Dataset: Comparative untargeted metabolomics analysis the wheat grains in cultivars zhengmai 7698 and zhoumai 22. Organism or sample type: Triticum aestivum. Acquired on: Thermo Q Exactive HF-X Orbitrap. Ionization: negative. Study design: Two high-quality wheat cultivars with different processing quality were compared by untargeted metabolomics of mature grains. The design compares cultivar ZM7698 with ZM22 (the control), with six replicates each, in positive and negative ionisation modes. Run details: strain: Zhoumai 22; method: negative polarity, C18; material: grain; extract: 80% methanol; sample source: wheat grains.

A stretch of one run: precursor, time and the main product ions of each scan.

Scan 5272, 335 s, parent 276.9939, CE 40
INTENSE (>25%): 276.997 192.989 212.996 216.992 256.988 188.999 228.990 237.001 140.995 116.995

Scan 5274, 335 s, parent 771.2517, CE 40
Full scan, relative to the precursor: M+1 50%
INTENSE (>25%): 367.106 190.029 300.982 205.054 176.012 191.037 175.077 160.054 164.049 | MODERATE (5-25%): 167.069

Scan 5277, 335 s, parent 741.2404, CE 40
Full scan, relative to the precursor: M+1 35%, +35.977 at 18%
INTENSE (>25%): 190.029 367.110 205.053 697.263 301.001 162.033 176.013 191.035 177.056 329.142

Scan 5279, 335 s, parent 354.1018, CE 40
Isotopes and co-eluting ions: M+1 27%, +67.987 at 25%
INTENSE (>25%): 129.037 139.039 73.010 354.102 124.015 267.070 | MODERATE (5-25%): 109.011 249.062 218.007 217.979

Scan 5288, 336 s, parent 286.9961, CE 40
INTENSE (>25%): 182.987 116.995 202.993 154.992 286.999 266.992 223.000 | MODERATE (5-25%): 218.989 178.993 59.013

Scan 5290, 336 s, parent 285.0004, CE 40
INTENSE (>25%): 285.004 216.989 244.988 264.996 178.992 132.990 180.993 128.995 116.995 152.996

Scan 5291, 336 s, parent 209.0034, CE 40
INTENSE (>25%): 165.091 191.107 164.083 | MODERATE (5-25%): 92.995 209.004 188.997 142.992 140.995 | FAINT (<5%): 145.008 173.096

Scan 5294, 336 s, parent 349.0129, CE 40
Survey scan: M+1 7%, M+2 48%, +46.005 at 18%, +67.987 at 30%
INTENSE (>25%): 224.997 349.011 181.008 161.001 204.991 176.996 245.007 99.044 301.004 178.995

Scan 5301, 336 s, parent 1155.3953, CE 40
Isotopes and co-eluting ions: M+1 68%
INTENSE (>25%): 1155.391 190.027 205.050 175.003 149.026 300.970 | MODERATE (5-25%): 931.332 301.012 164.049 223.064

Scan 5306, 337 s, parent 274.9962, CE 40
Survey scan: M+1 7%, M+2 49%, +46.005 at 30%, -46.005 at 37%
INTENSE (>25%): 120.990 275.000 140.996 161.002 231.006 92.995 206.990 254.992 170.989 211.002

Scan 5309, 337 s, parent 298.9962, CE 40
INTENSE (>25%): 194.989 214.996 195.009 175.001 166.994 116.995 218.988 190.993 182.989 151.019

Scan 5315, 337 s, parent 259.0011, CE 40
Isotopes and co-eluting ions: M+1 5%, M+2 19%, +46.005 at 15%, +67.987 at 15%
INTENSE (>25%): 154.992 174.998 259.004 192.989 238.994 218.991 | MODERATE (5-25%): 190.995 195.005 199.004 142.992

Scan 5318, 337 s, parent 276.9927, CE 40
INTENSE (>25%): 192.989 212.996 276.996 188.997 256.988 216.991 237.000 209.006 140.995 228.993

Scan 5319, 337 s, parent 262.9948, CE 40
INTENSE (>25%): 262.998 194.988 222.985 242.992 215.071 128.995 166.994 195.064 214.993 178.994

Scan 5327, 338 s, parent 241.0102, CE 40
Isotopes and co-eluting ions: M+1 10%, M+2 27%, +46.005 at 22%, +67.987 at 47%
INTENSE (>25%): 220.986 154.992 241.013 157.007 137.001 221.006 200.999 116.994 180.993 192.992

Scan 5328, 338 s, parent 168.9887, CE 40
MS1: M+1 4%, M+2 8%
INTENSE (>25%): 168.989 | MODERATE (5-25%): 128.995 | FAINT (<5%): 149.003 148.987 119.011 92.996 120.990 68.995 140.996 99.004

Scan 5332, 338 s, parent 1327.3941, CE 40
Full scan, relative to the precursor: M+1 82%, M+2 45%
INTENSE (>25%): 190.026 1103.325 205.050 175.003 223.060 149.023 | MODERATE (5-25%): 164.047 879.257 265.072 119.012

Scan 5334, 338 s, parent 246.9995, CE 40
INTENSE (>25%): 247.003 178.992 206.990 226.994 199.002 130.992 140.995 | MODERATE (5-25%): 207.009 187.001 227.016

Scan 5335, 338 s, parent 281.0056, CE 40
INTENSE (>25%): 281.009 176.999 240.996 197.006 261.003 | MODERATE (5-25%): 128.997 116.996 232.989 166.995 194.987

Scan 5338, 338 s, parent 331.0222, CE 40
INTENSE (>25%): 178.995 187.001 207.010 226.996 206.989 143.011 227.015 195.063 166.995 159.007

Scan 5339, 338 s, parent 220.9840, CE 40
INTENSE (>25%): 220.987 154.992 162.031 | MODERATE (5-25%): 104.995 200.999 180.993 192.989 116.995 170.987 152.995

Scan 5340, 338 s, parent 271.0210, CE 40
INTENSE (>25%): 204.989 230.986 250.993 202.995 116.995 147.005 187.001 167.011 166.993 154.994

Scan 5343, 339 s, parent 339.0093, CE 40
INTENSE (>25%): 339.013 214.993 166.992 235.001 194.989 186.999 128.996 278.992 202.996 116.996

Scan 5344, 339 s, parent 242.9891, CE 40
INTENSE (>25%): 242.991 128.996 174.955 194.987 222.984 146.960 | MODERATE (5-25%): 223.003 202.996 166.992 116.995

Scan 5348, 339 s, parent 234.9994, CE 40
INTENSE (>25%): 214.993 194.987 166.992 128.995 116.995 | MODERATE (5-25%): 170.989 195.008 215.014 187.002 206.991

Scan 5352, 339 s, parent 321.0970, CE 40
INTENSE (>25%): 321.099 253.108 175.039 134.037 128.996 160.016 | MODERATE (5-25%): 209.118 191.107 214.793 176.998

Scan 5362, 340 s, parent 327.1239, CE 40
INTENSE (>25%): 327.125 297.077 312.100 | MODERATE (5-25%): 279.066 309.113 294.090 267.066 218.988 266.986 306.986

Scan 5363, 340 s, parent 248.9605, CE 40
INTENSE (>25%): 112.985 228.994 116.995 188.997 | MODERATE (5-25%): 209.006 164.998 229.013 182.987 180.993 140.995

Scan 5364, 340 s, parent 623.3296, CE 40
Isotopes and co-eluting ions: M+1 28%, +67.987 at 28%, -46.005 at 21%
INTENSE (>25%): 216.026 315.050 299.024 314.049 300.031 216.052 271.028 243.031 301.008 300.975

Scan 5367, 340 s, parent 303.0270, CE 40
INTENSE (>25%): 284.975 216.989 170.987 215.856 282.987 96.959 199.001 178.994 214.996 262.995

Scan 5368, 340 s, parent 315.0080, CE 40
INTENSE (>25%): 315.009 191.013 | MODERATE (5-25%): 171.005 206.988 295.006 234.980 254.987 211.019 274.993 178.992

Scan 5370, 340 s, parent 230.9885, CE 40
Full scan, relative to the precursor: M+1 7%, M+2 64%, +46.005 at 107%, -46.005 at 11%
INTENSE (>25%): 230.991 182.987 210.984 116.995 | MODERATE (5-25%): 190.995 211.002 166.992 154.992 188.047 144.990

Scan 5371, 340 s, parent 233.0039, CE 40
INTENSE (>25%): 233.007 116.995 212.997 166.992 192.991 204.989 164.998 | MODERATE (5-25%): 172.987 144.990 185.004

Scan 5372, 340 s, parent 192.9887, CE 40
INTENSE (>25%): 192.989 134.036 | MODERATE (5-25%): 178.026 149.060 172.985 144.990 173.002 152.995 | FAINT (<5%): 149.096 137.023

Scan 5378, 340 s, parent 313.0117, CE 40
INTENSE (>25%): 313.016 215.162 188.998 209.005 140.995 216.989 178.994 244.988 116.995 252.995

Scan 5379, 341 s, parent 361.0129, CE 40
INTENSE (>25%): 216.991 155.108 293.127 171.102 237.001 215.137 300.993 59.013 188.999 201.115

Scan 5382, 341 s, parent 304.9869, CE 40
INTENSE (>25%): 154.992 220.983 137.096 181.008 237.113 161.001 96.959 216.992 264.995 140.995

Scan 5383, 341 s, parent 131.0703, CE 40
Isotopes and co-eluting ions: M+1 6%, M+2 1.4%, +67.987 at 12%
INTENSE (>25%): 62.459 73.971 66.203 51.792

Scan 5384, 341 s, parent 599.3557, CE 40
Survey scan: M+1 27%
INTENSE (>25%): 521.324 59.013 157.099 300.978 539.341 581.350 | MODERATE (5-25%): 113.024 165.055 71.013

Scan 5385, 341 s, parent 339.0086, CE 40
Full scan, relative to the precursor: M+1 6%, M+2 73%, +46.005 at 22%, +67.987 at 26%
INTENSE (>25%): 339.005 214.993 194.989 128.995 235.000 166.994 278.993 298.999 187.001 116.996

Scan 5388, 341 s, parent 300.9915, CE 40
INTENSE (>25%): 286.049 197.003 176.996 285.040 128.995 217.012 269.045 156.990 215.927 280.989

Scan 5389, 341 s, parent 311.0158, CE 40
INTENSE (>25%): 96.959 174.955 201.149 216.186 290.994 231.160 | MODERATE (5-25%): 146.960 202.995 178.994 250.997

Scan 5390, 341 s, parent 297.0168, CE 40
INTENSE (>25%): 256.988 228.989 216.991 276.994 188.999 236.997 212.997 267.066 248.998 277.023

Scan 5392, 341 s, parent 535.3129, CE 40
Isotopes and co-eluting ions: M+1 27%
INTENSE (>25%): 535.313 57.033 99.044 | MODERATE (5-25%): 59.013 391.270 101.023 373.260 215.812 | FAINT (<5%): 73.029 300.997

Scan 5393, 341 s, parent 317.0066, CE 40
INTENSE (>25%): 112.985 212.997 225.113 243.123 | MODERATE (5-25%): 164.996 192.994 116.995 297.002 169.010 256.988

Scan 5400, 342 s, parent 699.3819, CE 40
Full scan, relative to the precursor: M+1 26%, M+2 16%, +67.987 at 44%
INTENSE (>25%): 555.342 699.389 71.013 59.013 57.034 537.340 73.029 479.574 606.760 159.179

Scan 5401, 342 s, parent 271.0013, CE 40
INTENSE (>25%): 204.989 230.987 202.995 271.003 250.994 187.001 166.994 116.995 182.989 92.995

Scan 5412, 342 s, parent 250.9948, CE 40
INTENSE (>25%): 250.998 183.066 230.991 139.075 182.989 116.995 210.984 | MODERATE (5-25%): 231.010 202.993 211.002

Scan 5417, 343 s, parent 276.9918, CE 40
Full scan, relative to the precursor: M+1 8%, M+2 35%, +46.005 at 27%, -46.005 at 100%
INTENSE (>25%): 192.989 276.995 | MODERATE (5-25%): 256.988 216.991 212.996 128.996 188.999 236.998 228.989 140.995

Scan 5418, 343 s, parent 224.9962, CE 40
INTENSE (>25%): 204.990 208.976 | MODERATE (5-25%): 176.996 156.992 92.995 184.987 207.102 128.995 181.122 164.998

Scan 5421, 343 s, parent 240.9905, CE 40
INTENSE (>25%): 220.987 154.992 240.993 221.006 200.997 157.007 137.001 192.992 | MODERATE (5-25%): 104.995 173.003

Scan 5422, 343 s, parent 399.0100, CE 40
INTENSE (>25%): 219.102 175.112 160.089 59.013 | MODERATE (5-25%): 89.023 71.013 173.096 101.023 113.023 399.009

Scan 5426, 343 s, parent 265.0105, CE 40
INTENSE (>25%): 216.989 244.987 134.036 175.039 193.050 178.992 224.997 204.991 245.008 176.998

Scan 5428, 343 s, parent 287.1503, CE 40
INTENSE (>25%): 287.150 59.013 227.129 182.987 | MODERATE (5-25%): 116.995 202.993 200.009 215.032 154.992 266.992

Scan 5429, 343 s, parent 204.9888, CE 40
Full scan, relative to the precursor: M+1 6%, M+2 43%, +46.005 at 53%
INTENSE (>25%): 204.989 | MODERATE (5-25%): 164.996 185.003 116.995 137.001 156.990 68.995 154.992 144.990 | FAINT (<5%): 184.985

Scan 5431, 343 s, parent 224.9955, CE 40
INTENSE (>25%): 204.989 208.976 | MODERATE (5-25%): 176.996 156.990 92.995 128.995 207.102 184.987 181.122 154.992

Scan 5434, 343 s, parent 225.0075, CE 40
INTENSE (>25%): 204.989 225.003 208.976 | MODERATE (5-25%): 176.996 156.990 92.994 207.102 128.995 184.987 185.005

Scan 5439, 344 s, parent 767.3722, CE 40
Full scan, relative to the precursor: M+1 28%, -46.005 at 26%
INTENSE (>25%): 216.110 | MODERATE (5-25%): 301.001 62.389 296.622 116.717 300.966 134.193 131.731

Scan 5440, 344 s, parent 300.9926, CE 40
INTENSE (>25%): 286.048 300.996 285.040 197.003 269.046 176.996 96.959 | MODERATE (5-25%): 128.995 243.030 280.989

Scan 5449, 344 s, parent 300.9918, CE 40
INTENSE (>25%): 286.048 285.041 197.003 176.996 269.046 96.959 128.995 | MODERATE (5-25%): 280.990 232.987 243.030

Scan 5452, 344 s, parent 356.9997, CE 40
INTENSE (>25%): 135.044 204.990 232.982 300.988 134.036 268.989 128.997 337.016 179.037 116.996

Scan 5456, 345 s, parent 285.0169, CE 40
INTENSE (>25%): 216.989 244.988 264.995 178.992 154.992 220.987 224.998 128.995 181.010 161.003

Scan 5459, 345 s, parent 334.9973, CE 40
INTENSE (>25%): 335.002 182.989 116.995 186.999 190.995 314.997 231.011 178.993 166.992 266.991

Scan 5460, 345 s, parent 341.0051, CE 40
INTENSE (>25%): 267.066 326.080 282.090 216.989 297.113 | MODERATE (5-25%): 236.996 341.008 239.071 311.057 89.023

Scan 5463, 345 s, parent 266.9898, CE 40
INTENSE (>25%): 266.993 178.992 226.994 206.987 247.003 96.959 140.995 199.002 136.985 218.987

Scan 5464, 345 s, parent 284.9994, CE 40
INTENSE (>25%): 216.989 285.003 264.995 244.988 178.992 154.992 220.986 224.997 161.003 181.010

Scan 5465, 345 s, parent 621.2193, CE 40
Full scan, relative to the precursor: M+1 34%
INTENSE (>25%): 621.219 190.027 205.051 149.024 415.162 | MODERATE (5-25%): 223.061 164.047 191.108 300.992 577.238

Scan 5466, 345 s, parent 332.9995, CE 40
INTENSE (>25%): 332.996 209.003 188.996 229.010 140.995 | MODERATE (5-25%): 161.001 249.018 181.007 312.996 216.989

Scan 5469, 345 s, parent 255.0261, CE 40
INTENSE (>25%): 214.996 194.990 235.003 166.994 206.990 170.989 211.134 151.017 178.992 128.995

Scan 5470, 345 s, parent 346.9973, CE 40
INTENSE (>25%): 266.987 194.988 203.015 183.007 306.988 326.997 214.993 238.992 218.987 223.021

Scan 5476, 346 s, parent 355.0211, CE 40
INTENSE (>25%): 355.019 210.999 190.992 231.006 204.988 251.016 266.991 314.993 274.997 129.038

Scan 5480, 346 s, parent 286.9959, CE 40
INTENSE (>25%): 59.013 227.129 182.987 116.995 286.997 202.993 266.992 | MODERATE (5-25%): 154.992 269.141 178.993

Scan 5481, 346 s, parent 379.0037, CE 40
INTENSE (>25%): 174.956 146.960 216.022 254.992 206.987 178.994 216.049 211.001 | MODERATE (5-25%): 275.000 318.989

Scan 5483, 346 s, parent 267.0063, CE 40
INTENSE (>25%): 178.992 226.994 206.988 247.003 140.995 199.001 136.985 96.959 218.990 128.995

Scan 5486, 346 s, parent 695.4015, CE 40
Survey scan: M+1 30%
INTENSE (>25%): 213.754 57.034 300.972 301.012 59.013 522.659 315.315

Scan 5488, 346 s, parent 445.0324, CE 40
INTENSE (>25%): 216.930 281.009 261.002 309.136 197.004 237.017 217.010 300.985 212.999 233.006

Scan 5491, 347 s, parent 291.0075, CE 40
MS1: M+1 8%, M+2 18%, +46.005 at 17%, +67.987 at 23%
INTENSE (>25%): 186.998 166.992 207.005 116.995 271.005 250.994 | MODERATE (5-25%): 227.012 202.993 230.986 204.989

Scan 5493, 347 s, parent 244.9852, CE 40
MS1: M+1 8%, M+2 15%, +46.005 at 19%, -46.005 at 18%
INTENSE (>25%): 180.989 204.990 244.987 224.996 | MODERATE (5-25%): 216.989 178.992 176.996 156.990 128.995 205.010

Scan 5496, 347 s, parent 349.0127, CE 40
INTENSE (>25%): 224.996 216.069 216.989 204.993 176.996 245.007 128.995 268.989 240.994 197.005

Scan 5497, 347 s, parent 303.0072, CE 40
INTENSE (>25%): 178.994 199.001 216.989 262.995 282.985 242.991 166.992 214.993 170.989 219.007

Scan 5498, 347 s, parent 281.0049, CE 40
INTENSE (>25%): 240.994 261.002 232.987 197.005 128.995 116.995 212.996 194.987 176.999 192.992

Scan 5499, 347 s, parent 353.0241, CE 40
INTENSE (>25%): 188.997 264.988 338.080 229.011 178.992 209.003 128.996 152.996 135.007 140.997

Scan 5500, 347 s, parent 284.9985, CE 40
INTENSE (>25%): 216.989 244.988 285.002 264.995 178.992 181.010 224.998 128.995 154.992 161.003

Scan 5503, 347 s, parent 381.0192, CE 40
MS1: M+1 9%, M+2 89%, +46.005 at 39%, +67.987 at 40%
INTENSE (>25%): 173.002 193.008 236.997 188.999 216.990 213.015 340.993 361.006 256.986 209.005

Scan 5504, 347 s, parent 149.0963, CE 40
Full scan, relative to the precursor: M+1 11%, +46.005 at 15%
INTENSE (>25%): 62.377 52.796 86.923 85.309 77.151 56.717

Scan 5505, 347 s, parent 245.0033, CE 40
INTENSE (>25%): 180.989 204.989 245.007 224.996 | MODERATE (5-25%): 216.989 178.992 176.996 128.995 156.992 205.008

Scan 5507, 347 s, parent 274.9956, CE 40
INTENSE (>25%): 274.999 254.991 206.990 214.995 178.992 140.995 234.984 226.993 235.006 190.995

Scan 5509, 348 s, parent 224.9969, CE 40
INTENSE (>25%): 204.989 208.976 | MODERATE (5-25%): 176.996 156.990 111.005 130.992 128.995 207.102 185.005 184.987

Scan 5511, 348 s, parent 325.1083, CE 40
INTENSE (>25%): 295.061 310.085 96.959 267.066 | MODERATE (5-25%): 190.993 192.991 256.988 304.992 154.991 146.987

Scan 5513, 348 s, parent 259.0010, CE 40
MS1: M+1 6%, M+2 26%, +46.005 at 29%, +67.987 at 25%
INTENSE (>25%): 174.998 259.001 154.992 238.994 190.995 218.990 195.005 192.989 199.003 | MODERATE (5-25%): 178.993

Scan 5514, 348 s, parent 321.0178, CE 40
INTENSE (>25%): 300.996 128.995 216.991 197.003 176.998 216.107 102.999 169.007 252.993 280.989

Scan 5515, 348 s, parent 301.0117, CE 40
INTENSE (>25%): 197.003 176.996 280.989 96.959 232.982 286.048 194.987 260.983 166.992 128.995

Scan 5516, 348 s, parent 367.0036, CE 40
INTENSE (>25%): 367.009 194.987 321.067 178.992 198.999 128.995 347.003 214.994 216.990 166.995

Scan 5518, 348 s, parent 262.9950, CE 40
INTENSE (>25%): 262.998 194.987 242.991 222.984 223.003 166.992 128.995 214.996 202.996 204.115

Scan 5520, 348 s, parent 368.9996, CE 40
INTENSE (>25%): 216.989 244.983 264.990 369.004 178.992 284.997 | MODERATE (5-25%): 301.075 205.011 349.002 128.996

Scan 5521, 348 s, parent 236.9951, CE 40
INTENSE (>25%): 149.096 | MODERATE (5-25%): 216.989 236.996 | FAINT (<5%): 133.065 142.992 170.987 197.003 123.081

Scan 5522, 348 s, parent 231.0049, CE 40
INTENSE (>25%): 182.987 190.992 116.995 211.001 210.983 | MODERATE (5-25%): 140.995 162.999 202.993 170.989 142.992

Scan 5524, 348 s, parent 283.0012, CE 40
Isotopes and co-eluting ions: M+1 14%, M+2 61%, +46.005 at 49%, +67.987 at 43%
INTENSE (>25%): 283.005 262.999 242.992 194.987 222.985 214.993 216.989 | MODERATE (5-25%): 166.992 178.994 128.995

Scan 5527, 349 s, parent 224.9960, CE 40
INTENSE (>25%): 204.989 | MODERATE (5-25%): 208.976 111.005 176.996 130.992 156.990 185.004 128.995 68.995 184.987

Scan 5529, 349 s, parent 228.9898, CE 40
INTENSE (>25%): 228.993 209.005 92.995 188.997 142.992 161.001 | MODERATE (5-25%): 140.995 180.992 181.010 208.986

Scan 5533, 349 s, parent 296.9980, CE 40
INTENSE (>25%): 256.988 297.000 228.989 276.995 236.997 190.992 188.998 216.991 169.010 248.998

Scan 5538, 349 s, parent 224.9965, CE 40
INTENSE (>25%): 204.989 | MODERATE (5-25%): 208.976 176.996 111.005 130.992 156.992 185.005 184.987 128.995 68.995

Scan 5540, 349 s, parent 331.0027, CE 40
INTENSE (>25%): 331.004 178.992 206.990 226.993 290.994 214.844 263.129 246.999 214.817 214.993

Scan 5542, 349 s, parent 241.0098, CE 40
INTENSE (>25%): 154.992 220.986 241.013 221.006 200.999 192.992 173.003 | MODERATE (5-25%): 152.995 180.992 104.995

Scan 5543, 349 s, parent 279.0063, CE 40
INTENSE (>25%): 96.959 238.994 190.992 259.002 218.989 211.001 | MODERATE (5-25%): 129.073 219.009 116.995 217.122

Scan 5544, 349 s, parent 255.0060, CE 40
INTENSE (>25%): 214.996 194.990 166.995 235.003 206.990 170.989 128.995 178.992 227.076 | MODERATE (5-25%): 187.002

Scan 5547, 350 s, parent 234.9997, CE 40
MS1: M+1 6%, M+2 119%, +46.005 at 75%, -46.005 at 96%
INTENSE (>25%): 214.994 235.003 194.988 166.992 128.995 | MODERATE (5-25%): 206.988 116.995 195.008 187.002 92.995

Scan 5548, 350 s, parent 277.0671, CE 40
INTENSE (>25%): 209.079 192.989 | MODERATE (5-25%): 141.091 181.084 216.990 256.988 277.071 228.989 | FAINT (<5%): 212.995 236.997

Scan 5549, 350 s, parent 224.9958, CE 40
INTENSE (>25%): 204.989 | MODERATE (5-25%): 111.005 176.996 208.976 130.992 156.990 185.004 164.998 68.995 128.995

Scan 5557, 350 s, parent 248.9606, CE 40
INTENSE (>25%): 112.985 228.989 116.995 182.987 154.992 | MODERATE (5-25%): 220.983 188.997 209.004 229.011 200.996

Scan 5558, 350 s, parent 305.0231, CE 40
INTENSE (>25%): 149.096 237.113 | MODERATE (5-25%): 154.992 216.992 220.984 264.994 181.008 161.001 244.987 178.992

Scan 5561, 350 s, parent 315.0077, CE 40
INTENSE (>25%): 315.011 274.993 206.990 171.006 178.994 226.993 191.014 254.992 234.985 266.991

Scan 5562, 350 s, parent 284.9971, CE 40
INTENSE (>25%): 216.989 244.988 178.992 264.995 224.997 | MODERATE (5-25%): 214.959 181.010 128.995 136.985 176.996

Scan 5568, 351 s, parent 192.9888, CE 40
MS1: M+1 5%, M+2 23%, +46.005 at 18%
INTENSE (>25%): 192.989 | MODERATE (5-25%): 173.004 152.997 134.036 132.990 | FAINT (<5%): 178.026 144.990 172.987 149.096 149.060

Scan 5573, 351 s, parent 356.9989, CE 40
INTENSE (>25%): 130.087 215.197 268.988 337.000 232.987 204.991 316.993 128.996 240.988 252.994

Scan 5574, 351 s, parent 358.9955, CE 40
INTENSE (>25%): 254.985 216.231 274.992 338.994 250.993 298.999 318.987 202.993 130.086 186.999

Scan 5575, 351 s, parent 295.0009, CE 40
INTENSE (>25%): 295.005 254.991 206.989 178.992 226.993 274.997 234.984 140.995 266.986 | MODERATE (5-25%): 149.096

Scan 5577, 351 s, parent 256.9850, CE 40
INTENSE (>25%): 216.989 236.998 256.986 192.991 188.997 170.987 | MODERATE (5-25%): 140.995 228.989 209.006 92.995
